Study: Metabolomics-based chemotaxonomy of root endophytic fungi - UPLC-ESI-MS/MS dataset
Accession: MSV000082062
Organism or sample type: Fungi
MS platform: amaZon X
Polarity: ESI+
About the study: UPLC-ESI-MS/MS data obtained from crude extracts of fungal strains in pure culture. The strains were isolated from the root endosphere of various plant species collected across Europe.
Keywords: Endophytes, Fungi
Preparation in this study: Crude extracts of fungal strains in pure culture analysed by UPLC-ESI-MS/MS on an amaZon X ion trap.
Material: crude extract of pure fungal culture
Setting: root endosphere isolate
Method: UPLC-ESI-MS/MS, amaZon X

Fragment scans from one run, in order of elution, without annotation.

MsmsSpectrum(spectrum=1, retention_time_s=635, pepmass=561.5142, mzs=[258.998,325.171,327.209,373.146,374.036,515.972,517.133,519.232,525.427,537.026,542.121,542.396,542.941,543.316,543.586,544.089,544.304,545.120], intensities=[25,20,24,22,58,19,38,100,43,26,38,29,31,55,22,47,18,38])

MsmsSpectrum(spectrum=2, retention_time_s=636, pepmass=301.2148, mzs=[182.084,199.053,208.991,229.115,239.122,240.193,244.995,256.053,263.192,264.021,281.048,281.961,282.320,283.178,283.990,284.915,289.022,291.805], intensities=[15,19,31,26,25,29,52,15,19,14,100,15,58,33,17,22,18,27])

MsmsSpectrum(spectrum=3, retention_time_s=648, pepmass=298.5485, mzs=[125.137,150.990,152.022,158.959,165.153,175.148,177.084,179.078,180.000,183.117,184.083,261.105,262.157,279.198,279.892,280.200,281.096], intensities=[5,3,2,3,2,3,5,4,8,17,3,8,8,100,4,32,8])

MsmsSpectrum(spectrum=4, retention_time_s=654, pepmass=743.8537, mzs=[337.244,338.060,353.119,354.227,355.092,371.120,505.223,520.951,521.198,523.259,524.088,539.199,557.273,706.995,707.296,708.338,725.274,726.269], intensities=[29,12,14,12,19,26,17,19,15,58,11,22,11,12,23,11,100,38])

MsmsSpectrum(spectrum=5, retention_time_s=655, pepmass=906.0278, mzs=[295.085,337.183,353.073,371.108,531.213,532.242,539.195,683.207,684.064,701.275,702.275,707.306,717.328,725.240,726.267,743.306,886.794,888.280], intensities=[12,9,9,16,23,9,11,34,14,100,35,16,14,56,12,10,9,9])

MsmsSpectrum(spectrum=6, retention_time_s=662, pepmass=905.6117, mzs=[369.266,371.138,531.253,532.190,533.207,557.251,603.522,683.092,701.277,717.353,718.334,719.271,725.275,741.470,742.462,743.333,744.346,885.360], intensities=[6,30,100,22,5,11,6,6,18,69,23,7,10,12,6,22,8,7])

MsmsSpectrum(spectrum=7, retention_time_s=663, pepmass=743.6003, mzs=[337.162,353.099,355.175,371.147,445.124,505.317,521.071,523.281,524.298,539.172,557.114,601.406,707.327,723.278,724.377,725.216,725.397,726.337], intensities=[39,35,44,93,14,12,14,75,14,32,22,29,40,37,31,100,48,57])

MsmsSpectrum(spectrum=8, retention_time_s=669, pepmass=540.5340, mzs=[159.100,165.018,187.135,233.155,234.167,249.971,251.167,259.109,268.151,272.306,287.055,305.112,504.415,505.426,521.244,522.419,523.401,524.432], intensities=[2,2,2,5,2,3,13,7,3,3,8,7,7,4,8,100,36,4])

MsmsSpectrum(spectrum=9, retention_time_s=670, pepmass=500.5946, mzs=[236.084,370.239,419.182,439.525,456.213,480.978,481.337,482.313,483.323,484.397,485.140], intensities=[10,4,6,2,2,3,4,100,36,6,8])

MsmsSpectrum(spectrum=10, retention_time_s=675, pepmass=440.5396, mzs=[133.090,145.073,148.010,163.073,164.041,172.074,173.019,187.130,190.017,191.086,211.038,212.013,251.051,410.650,421.211,422.230,422.336,423.178], intensities=[2,12,7,100,16,5,27,3,2,6,4,3,3,2,2,20,3,7])

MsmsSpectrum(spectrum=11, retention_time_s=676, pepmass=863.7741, mzs=[295.146,313.079,329.064,355.041,497.014,497.239,523.097,523.322,641.192,659.243,660.051,660.268,665.374,683.204,684.335,844.444,845.435,846.404], intensities=[15,11,15,15,12,20,10,11,21,100,24,30,14,67,14,72,82,30])

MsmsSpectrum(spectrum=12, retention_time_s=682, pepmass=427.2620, mzs=[165.047,175.134,239.158,267.135,285.136,286.176,293.129,301.192,303.153,321.201,339.119,365.161,366.119,381.244,391.244,408.176,409.252,410.248], intensities=[14,16,12,17,32,14,11,13,19,11,11,91,18,10,22,16,100,23])

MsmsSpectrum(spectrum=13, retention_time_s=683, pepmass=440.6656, mzs=[145.151,163.025,164.032,173.025,301.147,334.167,343.167,350.031,377.183,403.197,404.268,405.143,407.207,421.251,421.904,422.238,423.207,424.237], intensities=[6,31,7,8,6,6,6,7,15,9,6,16,6,17,10,100,65,12])

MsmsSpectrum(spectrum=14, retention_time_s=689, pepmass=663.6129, mzs=[336.146,337.113,471.147,481.188,495.077,496.194,520.209,543.310,544.248,549.243,550.211,551.293,552.175,607.228,608.294,639.898,645.220,646.265], intensities=[25,22,15,26,14,27,14,100,37,48,31,64,18,36,18,15,31,14])

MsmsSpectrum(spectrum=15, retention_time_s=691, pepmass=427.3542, mzs=[147.029,163.075,173.041,267.092,285.168,301.164,303.192,307.202,311.289,324.228,327.220,357.153,381.219,391.263,392.299,408.192,409.243,410.196], intensities=[10,11,10,13,22,20,37,19,20,12,27,10,11,34,12,40,100,16])

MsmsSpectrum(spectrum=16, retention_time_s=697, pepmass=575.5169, mzs=[372.079,380.408,393.143,394.098,442.209,477.201,480.141,482.236,487.336,495.241,495.986,513.173,528.897,532.994,534.116,549.277,557.078,559.206], intensities=[29,27,100,42,21,25,31,29,30,24,38,29,24,24,22,22,23,32])

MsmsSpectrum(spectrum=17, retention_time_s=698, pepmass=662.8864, mzs=[218.084,236.081,336.125,337.122,338.147,354.152,355.138,449.216,450.283,549.228,550.193,551.219], intensities=[13,2,84,16,3,14,3,35,6,100,24,5])

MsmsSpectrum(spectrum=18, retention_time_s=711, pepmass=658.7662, mzs=[221.017,270.849,271.163,309.100,314.683,315.164,327.194,358.219,397.208,421.227,459.247,460.124,553.224,597.241,640.937,641.323,642.267,643.359], intensities=[5,2,3,5,2,5,2,4,2,4,15,2,3,3,9,100,20,3])

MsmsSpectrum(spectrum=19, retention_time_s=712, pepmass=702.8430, mzs=[271.166,309.079,315.076,328.082,415.245,503.268,551.275,597.355,619.437,640.679,641.322,642.323,684.368,684.607,684.782,685.294,685.496,686.438], intensities=[7,7,31,6,8,15,4,9,14,6,10,6,7,4,7,100,10,18])

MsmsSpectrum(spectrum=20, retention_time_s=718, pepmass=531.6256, mzs=[330.083,349.145,381.241,425.271,486.240,487.272,487.531,488.273,488.429,512.082], intensities=[28,23,100,84,52,51,6,62,54,30])

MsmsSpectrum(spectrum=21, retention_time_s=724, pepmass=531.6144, mzs=[275.179,280.741,340.834,349.059,403.085,419.147,425.308,439.116,470.241,471.553,475.241,486.039,495.465,496.990,509.084,512.462,515.091,530.084], intensities=[48,46,37,90,44,36,49,49,46,44,69,75,41,39,42,73,52,100])

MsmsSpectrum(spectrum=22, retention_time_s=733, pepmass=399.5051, mzs=[161.208,200.971,217.010,241.147,252.074,253.196,265.178,271.168,296.348,298.741,300.114,308.116,309.158,313.133,357.116,379.337,380.295,381.244], intensities=[23,36,31,25,30,39,24,29,45,34,62,80,34,23,100,63,78,49])

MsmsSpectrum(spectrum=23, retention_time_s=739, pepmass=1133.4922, mzs=[371.171,459.122,573.238,575.205,576.276,759.314,761.378,762.385,911.362,929.490,945.454,946.489,947.494,948.505,971.561,1017.462,1018.484,1115.489], intensities=[36,22,71,100,25,59,89,37,32,56,37,24,75,37,26,65,42,29])

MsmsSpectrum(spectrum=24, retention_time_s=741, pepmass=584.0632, mzs=[229.086,310.307,328.250,371.204,372.150,410.133,501.704,502.204,502.672,503.166,503.669,504.152,548.297,564.443,565.364,566.373,567.237,567.549], intensities=[9,16,36,64,9,11,25,79,36,100,30,26,9,34,17,38,9,10])

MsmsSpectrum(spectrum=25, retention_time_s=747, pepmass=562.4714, mzs=[308.233,363.180,390.056,398.168,401.081,428.915,451.206,468.665,473.170,481.158,482.174,515.120,517.213,522.165,531.172,532.169,544.279,546.413], intensities=[18,14,13,10,11,13,14,16,16,100,32,38,13,13,32,16,15,37])

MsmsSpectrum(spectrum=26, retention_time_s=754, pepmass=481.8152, mzs=[355.156,356.176,357.182,358.220,388.079,389.115,400.087,401.148,407.108,409.131,410.034,421.274,432.962,453.388,465.289], intensities=[100,24,28,2,5,2,2,3,4,3,2,4,3,2,4])

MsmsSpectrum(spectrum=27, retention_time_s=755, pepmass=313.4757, mzs=[100.080,103.069,109.143,117.133,123.077,139.022,163.053,165.084,181.022,195.147,199.906,233.116,239.147,255.947,257.140,258.209,295.215,297.084], intensities=[35,38,100,45,87,22,22,44,20,27,35,22,52,90,85,66,74,70])

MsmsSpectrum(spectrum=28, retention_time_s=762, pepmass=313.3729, mzs=[109.134,121.147,131.146,135.132,155.921,174.209,193.054,199.980,212.053,239.904,251.959,256.008,257.310,267.991,268.279,286.303,296.211,297.123], intensities=[11,5,5,14,22,4,7,29,12,16,7,100,14,8,6,5,15,13])

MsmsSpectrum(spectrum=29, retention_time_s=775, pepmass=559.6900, mzs=[294.990,349.015,365.067,439.211,446.662,457.306,459.147,469.116,471.303,488.178,515.259,517.053,519.584,528.147,533.371,540.437,541.292,558.115], intensities=[10,24,23,71,31,18,49,16,43,22,100,11,14,40,38,15,16,13])

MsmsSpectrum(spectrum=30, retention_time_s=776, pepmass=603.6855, mzs=[245.241,339.178,350.060,392.964,393.252,445.335,447.178,528.585,532.241,558.334,559.332,561.428,562.043,568.303,584.210,585.340,586.300,587.105], intensities=[32,35,45,33,36,39,34,48,31,38,87,31,45,47,42,100,88,41])

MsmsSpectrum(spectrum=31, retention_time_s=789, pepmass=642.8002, mzs=[221.166,265.149,283.209,298.865,299.228,300.114,342.694,343.221,344.112,353.233,415.171,416.208,537.306,624.392,624.811,625.334,626.025,626.326], intensities=[4,3,2,2,5,2,3,6,3,3,28,4,6,4,7,100,3,19])

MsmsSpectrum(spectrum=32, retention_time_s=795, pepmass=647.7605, mzs=[234.891,291.107,329.086,337.272,347.144,385.144,386.240,437.187,441.211,442.195,522.303,535.346,559.860,591.243,593.260,607.331,629.238,631.390], intensities=[30,24,30,15,25,40,36,22,100,20,14,28,14,91,12,26,14,18])

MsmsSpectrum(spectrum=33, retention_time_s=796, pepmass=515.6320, mzs=[195.991,285.240,305.114,420.209,449.241,471.342,496.316,497.550], intensities=[31,10,25,21,57,100,56,50])

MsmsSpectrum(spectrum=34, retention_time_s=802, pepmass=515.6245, mzs=[283.232,317.164,349.060,395.213,396.072,396.441,435.317,457.290,459.209,469.147,471.257,472.462,494.241,496.269,497.223,498.227,501.946,513.334], intensities=[23,7,8,100,9,20,50,7,25,11,24,9,9,9,12,9,13,10])

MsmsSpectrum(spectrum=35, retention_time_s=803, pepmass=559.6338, mzs=[202.959,307.160,340.168,428.228,440.517,451.397,513.355,515.300,523.362,523.836,526.209,527.235,531.282,539.388,539.578,540.405,541.171,542.302], intensities=[33,29,33,48,34,35,40,100,30,30,40,30,52,46,43,59,40,32])

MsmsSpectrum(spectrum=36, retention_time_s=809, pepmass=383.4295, mzs=[149.111,163.140,255.313,267.115,319.991,336.132,337.044,338.150,340.098,341.088,342.087,359.117,359.445,360.222,361.888,362.259,363.167,364.219], intensities=[12,9,10,12,11,12,14,10,34,100,31,9,19,10,23,18,14,19])

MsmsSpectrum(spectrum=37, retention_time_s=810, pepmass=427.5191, mzs=[175.072,176.014,215.097,283.184,285.148,309.129,325.184,327.199,339.148,379.267,380.259,381.344,391.190,397.206,407.265,408.304,408.995,409.238], intensities=[9,13,8,10,20,8,12,24,8,26,10,13,11,9,100,78,16,50])

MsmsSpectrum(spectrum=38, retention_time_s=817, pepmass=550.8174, mzs=[282.257,283.212,294.233,295.220,300.282,301.271,514.446,532.431], intensities=[8,2,100,22,18,3,2,8])

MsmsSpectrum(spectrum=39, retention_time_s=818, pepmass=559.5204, mzs=[341.311,378.250,378.738,379.265,380.211,380.681,387.186,439.325,440.331,479.301,480.397,499.003,512.215,513.355,540.286,541.296,541.738,557.292], intensities=[9,78,42,16,4,4,4,100,13,22,4,5,4,6,9,6,4,7])

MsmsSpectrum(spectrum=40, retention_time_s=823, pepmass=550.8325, mzs=[211.928,266.159,282.242,294.241,295.272,296.313,297.230,300.266,301.186,370.220,370.734,371.244,372.170,516.407,532.449,533.232,533.532], intensities=[2,2,8,100,17,31,3,18,3,12,10,3,3,2,8,3,2])

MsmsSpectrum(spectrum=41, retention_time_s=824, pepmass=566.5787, mzs=[254.115,257.241,340.347,341.262,342.330,359.014,386.226,387.178,387.749,388.128,416.933,418.866,431.172,433.027,491.179,507.258,508.219,551.239], intensities=[4,3,7,45,18,4,8,100,27,37,4,4,5,5,9,7,5,4])

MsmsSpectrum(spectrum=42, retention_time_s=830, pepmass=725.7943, mzs=[261.057,265.082,283.110,284.194,309.089,327.105,328.150,383.172,384.124,401.140,402.135,427.076,445.137,446.135,607.314,608.308,609.129,707.254], intensities=[5,7,24,6,5,20,3,40,6,100,22,3,84,19,53,16,3,3])

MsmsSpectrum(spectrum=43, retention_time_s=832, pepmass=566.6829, mzs=[239.074,294.229,295.217,312.292,316.282,340.319,342.277,387.145,437.317,447.203,493.226,519.308,521.380,547.405,548.398,549.418,550.274,551.328], intensities=[13,25,30,20,100,27,96,13,19,16,22,13,29,34,49,47,17,42])

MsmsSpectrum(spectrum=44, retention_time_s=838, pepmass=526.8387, mzs=[270.249,271.229,282.217,283.227,300.239,301.290,508.449,509.493], intensities=[100,18,7,4,19,5,8,3])

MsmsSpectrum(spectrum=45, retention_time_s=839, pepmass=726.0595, mzs=[285.164,383.070,385.167,401.158,403.235,409.165,427.209,428.097,445.136,447.158,471.123,472.166,581.299,607.185,681.420,706.406,707.266,709.405], intensities=[14,10,100,20,83,20,27,11,21,65,29,10,16,9,22,11,17,11])

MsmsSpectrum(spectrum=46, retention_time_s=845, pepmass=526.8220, mzs=[270.265,271.290,282.242,283.242,300.208,301.220,508.490,509.526], intensities=[100,19,7,3,22,3,8,4])

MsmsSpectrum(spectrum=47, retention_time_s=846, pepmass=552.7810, mzs=[282.283,283.167,296.244,297.270,300.242,301.222,327.147,534.436], intensities=[6,5,100,21,19,4,2,7])

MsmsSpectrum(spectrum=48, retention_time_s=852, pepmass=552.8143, mzs=[270.232,282.233,296.260,297.265,298.273,300.285,415.148,433.072,509.026,516.410,534.239,534.447,535.456,537.358], intensities=[4,5,100,15,5,14,3,2,2,2,2,5,5,3])

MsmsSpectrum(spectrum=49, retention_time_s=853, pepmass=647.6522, mzs=[234.978,273.095,291.080,329.116,347.145,385.145,386.217,403.166,441.266,442.290,527.319,528.300,535.226,567.344,591.279,592.234,611.252,629.328], intensities=[9,6,16,17,20,35,10,8,100,22,87,34,6,10,41,17,7,11])

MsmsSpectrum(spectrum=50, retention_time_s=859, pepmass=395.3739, mzs=[171.135,199.119,201.032,209.043,225.095,237.204,251.085,255.088,265.172,268.145,269.145,270.097,271.127,283.211,307.183,311.111,349.243,377.265], intensities=[4,5,8,4,6,5,6,7,8,4,22,100,28,4,5,6,5,9])

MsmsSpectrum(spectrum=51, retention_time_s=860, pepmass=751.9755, mzs=[343.095,399.096,409.151,410.170,427.236,429.182,431.233,471.090,473.166,589.290,607.321,608.410,709.283,710.297,711.317,733.368,734.336,735.347], intensities=[31,8,46,10,11,11,9,23,18,22,48,10,52,30,29,100,53,13])

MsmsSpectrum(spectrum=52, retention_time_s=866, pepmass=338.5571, mzs=[109.111,111.110,123.147,149.108,153.021,163.082,165.109,170.221,184.119,209.166,219.166,240.094,254.209,268.175,303.284,304.308,321.258,322.299], intensities=[7,7,6,15,5,5,5,6,5,7,7,5,6,6,100,19,95,21])

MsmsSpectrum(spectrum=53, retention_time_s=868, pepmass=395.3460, mzs=[171.998,241.113,251.154,253.127,268.128,269.106,270.112,271.159,293.202,295.140,307.122,311.129,349.188,366.257,373.229,375.279,376.293,377.268], intensities=[18,17,19,16,48,41,53,32,34,18,23,52,26,26,15,21,52,100])

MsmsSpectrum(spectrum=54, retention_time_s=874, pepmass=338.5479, mzs=[135.076,149.180,163.151,167.070,171.029,177.132,184.900,205.104,224.992,226.147,233.181,239.011,251.261,303.226,304.288,319.073,321.260,322.344], intensities=[6,9,14,6,6,6,8,8,7,8,8,6,6,79,11,6,100,7])

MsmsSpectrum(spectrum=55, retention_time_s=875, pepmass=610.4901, mzs=[268.931,269.973,270.938,284.940,355.009,355.979,356.976], intensities=[15,3,3,9,100,28,11])

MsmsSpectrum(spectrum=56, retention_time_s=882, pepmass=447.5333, mzs=[167.055,172.072,200.042,201.055,202.184,265.186,291.085,303.679,411.397,429.274,431.019,431.524], intensities=[3,12,100,13,3,3,3,2,2,10,3,2])

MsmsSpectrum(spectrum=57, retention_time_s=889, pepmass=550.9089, mzs=[177.033,227.118,269.179,283.141,294.281,296.263,298.334,299.275,300.227,341.026,495.127,520.246,531.379,532.429,533.358,534.326,535.313,542.211], intensities=[5,5,4,5,6,10,63,11,5,4,4,4,8,13,5,6,100,4])

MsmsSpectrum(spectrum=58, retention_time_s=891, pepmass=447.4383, mzs=[172.061,177.040,191.055,195.051,200.053,201.067,219.174,265.175,289.183,291.050,335.058,389.144,403.269,427.264,428.346,429.265,430.263,431.234], intensities=[6,4,4,7,100,6,4,12,14,5,8,5,16,4,6,61,22,6])

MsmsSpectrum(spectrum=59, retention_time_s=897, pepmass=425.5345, mzs=[185.003,200.040,201.114,225.117,239.117,244.147,271.161,282.284,327.157,342.120,381.241,382.276,397.365,406.803,407.114,407.418,408.203,409.257], intensities=[31,100,51,22,27,29,82,37,68,35,33,29,23,26,57,66,46,22])

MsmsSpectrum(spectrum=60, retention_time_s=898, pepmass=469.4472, mzs=[184.960,270.217,283.198,313.079,328.206,353.272,369.157,379.225,388.709,398.279,399.181,409.332,413.122,414.141,419.209,447.789,451.186,452.336], intensities=[23,59,39,29,21,23,38,20,19,21,21,26,100,20,20,21,24,48])
